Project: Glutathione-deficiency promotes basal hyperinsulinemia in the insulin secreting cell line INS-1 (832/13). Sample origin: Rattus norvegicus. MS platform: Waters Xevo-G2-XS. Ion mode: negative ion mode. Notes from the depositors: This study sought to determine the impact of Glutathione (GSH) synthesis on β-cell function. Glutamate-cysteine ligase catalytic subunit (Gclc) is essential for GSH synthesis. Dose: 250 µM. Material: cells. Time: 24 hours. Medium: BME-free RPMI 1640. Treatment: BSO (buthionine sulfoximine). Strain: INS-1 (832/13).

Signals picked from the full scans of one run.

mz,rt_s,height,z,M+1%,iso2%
879.588,310,4.1e4,-,-,-
552.462,310,3.5e4,-,-,-
552.703,310,3.1e4,-,-,-
634.504,310,2.5e4,-,-,-
961.617,310,2.2e4,-,-,-
797.694,310,2.0e4,-,-,-
608.994,310,8.8e3,-,-,-
797.561,311,7.9e4,-,-,-
719.047,311,8.6e3,-,-,-
675.022,311,8.3e3,-,-,-
1026.025,311,8.0e3,-,-,-
1032.040,311,6.2e3,-,-,-
1019.002,311,1.9e4,-,-,-
771.009,311,6.5e3,-,-,-
1195.050,311,2.7e4,-,-,-
390.032,311,1.2e4,-,-,-
1083.002,311,8.9e3,-,-,-
786.034,311,8.0e3,-,-,-
1070.024,311,6.3e3,-,-,-
1084.028,311,5.1e3,-,-,-
1043.383,312,8.3e4,-,-,-
1031.042,312,3.6e4,1,20,-
839.029,312,5.5e3,-,-,-
1165.009,312,9.6e3,1,73,-
950.038,312,7.8e3,-,-,-
1103.010,312,4.9e3,-,-,-
1196.058,312,5.9e3,-,-,-
1181.031,312,5.3e3,-,-,-
1190.030,313,6.5e3,-,-,-
731.012,313,4.9e3,-,-,-
370.015,313,8.1e3,-,-,-
1101.004,313,2.4e4,1,31,-
780.007,313,8.1e3,-,-,-
944.007,313,7.9e3,-,-,-
1190.980,313,5.1e3,-,-,-
1183.007,314,2.5e4,1,32,18
1018.997,314,2.1e4,1,28,17
1122.986,314,1.3e4,-,-,-
1086.985,314,1.0e4,1,45,-
936.997,314,1.8e4,1,25,18
772.991,314,1.3e4,1,20,-
1137.010,314,1.2e4,1,28,-
1040.981,314,1.1e4,1,26,-
647.106,314,7.4e3,-,-,-
958.979,314,6.9e3,-,-,-
1119.986,314,5.6e3,-,-,-
922.983,314,4.9e3,-,-,-
223.170,314,5.9e4,-,-,-
854.996,314,1.4e4,-,-,-
1055.003,314,1.3e4,-,-,-
690.988,314,1.1e4,-,-,-
1078.986,314,7.7e3,1,33,-
1153.988,314,5.4e3,-,-,-
896.000,314,4.9e3,-,-,-
1091.972,315,1.2e4,1,56,-
914.982,315,1.1e4,-,-,-
996.979,315,7.3e3,1,39,-
955.984,315,7.2e3,2,59,-
1106.977,315,7.1e3,-,-,-
1037.983,315,7.1e3,-,-,-
1039.989,315,6.9e3,-,-,-
1071.985,315,6.3e3,1,53,-
362.977,315,5.1e3,-,-,-
509.018,315,5.7e4,1,12,-
1090.976,315,5.6e4,1,24,12
410.985,315,5.1e4,1,8,-
1172.978,315,4.8e4,1,27,-
492.988,315,4.6e4,1,12,-
1008.972,315,4.1e4,1,25,15
591.020,315,3.4e4,1,16,-
926.968,315,2.5e4,1,27,-
291.178,315,1.1e4,-,-,-
873.983,315,1.0e4,-,-,-
907.978,315,9.3e3,1,33,-
1024.981,315,9.1e3,-,-,-
989.980,315,8.2e3,1,41,-
1049.975,315,6.1e3,-,-,-
1131.970,315,5.2e3,-,-,-
833.486,315,5.1e3,2,62,-
642.980,315,7.8e4,1,12,5
427.017,315,6.2e4,1,9,-
874.977,315,3.5e4,-,-,-
792.973,315,3.3e4,1,17,9
710.967,315,3.2e4,1,14,-
1158.967,315,3.0e4,1,30,-
994.959,315,2.4e4,1,23,-
628.964,315,1.6e4,-,-,-
784.973,315,1.2e4,-,-,-
942.987,315,1.2e4,-,-,-
825.975,315,1.2e4,-,-,-
860.986,315,1.1e4,-,-,-
832.981,315,1.1e4,1,28,-
866.975,315,1.1e4,1,22,-
750.979,315,1.1e4,1,22,-
791.978,315,1.1e4,-,-,-
1001.964,315,7.7e3,-,-,-
709.976,315,7.4e3,-,-,-
900.968,315,6.4e3,-,-,-
967.965,315,6.0e3,-,-,-
826.474,315,5.2e3,2,55,-
1165.965,315,5.1e3,-,-,-
731.989,315,4.9e3,-,-,-
1023.974,315,4.9e3,-,-,-
1035.963,315,4.8e3,-,-,-
345.015,316,5.5e4,1,9,-
560.976,316,3.6e4,1,14,9
1076.962,316,3.1e4,1,26,-
263.013,316,1.9e4,-,-,-
1144.950,316,1.2e4,1,29,-
778.978,316,1.0e4,-,-,-
818.964,316,7.9e3,-,-,-
859.967,316,5.8e3,-,-,-
1130.942,316,4.9e3,-,-,-
141.291,316,1.9e4,-,-,-
328.983,316,1.6e4,-,-,-
912.953,316,1.3e4,1,25,-
495.002,316,1.3e4,-,-,-
1062.943,316,1.1e4,-,-,-
844.961,316,9.9e3,1,51,-
743.969,316,9.3e3,1,24,-
980.941,316,8.0e3,-,-,-
919.963,316,6.6e3,1,50,-
1048.942,316,5.4e3,-,-,-
953.953,316,4.9e3,1,51,-
413.001,316,1.1e4,-,-,-
777.964,316,7.3e3,-,-,-
928.976,316,6.4e3,-,-,-
736.962,316,6.0e3,-,-,-
837.955,316,5.8e3,-,-,-
871.950,316,5.5e3,1,44,-
846.972,316,5.3e3,-,-,-
330.999,317,8.4e3,-,-,-
241.013,317,6.6e4,-,-,-
323.013,317,1.6e4,-,-,-
478.972,317,1.1e4,-,-,-
396.970,317,1.0e4,-,-,-
405.015,317,1.0e4,-,-,-
487.019,317,8.5e3,-,-,-
569.023,317,7.3e3,-,-,-
651.026,317,5.2e3,-,-,-
830.945,317,6.1e3,1,38,-
546.960,317,6.1e3,-,-,-
614.983,317,4.9e3,-,-,-
586.014,318,5.1e3,-,-,-
319.094,318,4.3e4,1,12,6
360.128,318,3.2e4,1,14,-
442.129,318,1.5e4,1,16,-
211.075,318,1.5e4,-,-,-
278.124,318,1.3e4,-,-,-
436.024,318,1.3e4,-,-,-
112.984,318,1.1e4,-,-,-
422.007,318,1.1e4,-,-,-
518.026,318,8.1e3,-,-,-
340.005,318,7.7e3,-,-,-
401.097,318,6.8e3,-,-,-
504.010,318,6.8e3,-,-,-
428.115,318,6.7e3,-,-,-
524.133,318,6.2e3,-,-,-
600.030,318,4.9e3,-,-,-
251.097,319,7.0e4,1,12,4
190.014,319,2.5e4,1,6,-
346.112,319,1.4e4,1,13,-
217.109,319,1.2e4,-,-,-
354.020,319,1.1e4,-,-,-
221.031,319,7.6e3,-,-,-
158.081,319,6.8e3,-,-,-
368.092,319,5.2e3,-,-,-
272.018,319,5.1e3,-,-,-
108.011,319,1.9e4,-,-,-
175.998,319,1.4e4,-,-,-
246.981,319,1.4e4,-,-,-
201.024,321,4.8e3,-,-,-
134.046,322,3.7e4,-,-,-
416.051,322,6.9e3,-,-,-
424.121,322,2.5e4,1,22,5
222.076,322,1.8e4,-,-,-
298.129,322,1.7e4,1,18,-
410.106,322,7.7e3,1,19,-
334.049,322,6.4e3,-,-,-
342.120,322,6.0e4,1,15,3
170.043,322,2.9e4,-,-,-
88.039,322,1.5e4,1,4,6
160.075,322,5.4e3,-,-,-
156.026,322,5.1e3,-,-,-
157.061,323,8.0e3,-,-,-
180.065,323,5.2e3,-,-,-
242.037,323,1.2e4,1,12,-
469.164,323,9.8e3,-,-,-
294.066,323,1.1e4,-,-,-
347.073,323,9.5e3,1,20,34
255.232,323,6.6e3,-,-,-
374.093,323,6.1e3,1,18,-
465.149,324,1.1e4,-,-,-
383.148,324,5.3e4,1,14,7
322.067,324,1.8e4,1,12,-
196.993,324,1.4e4,-,-,-
172.956,325,3.6e4,-,-,-
263.106,325,7.1e3,-,-,-
434.077,325,7.0e3,1,20,15
150.041,325,1.6e4,-,-,-
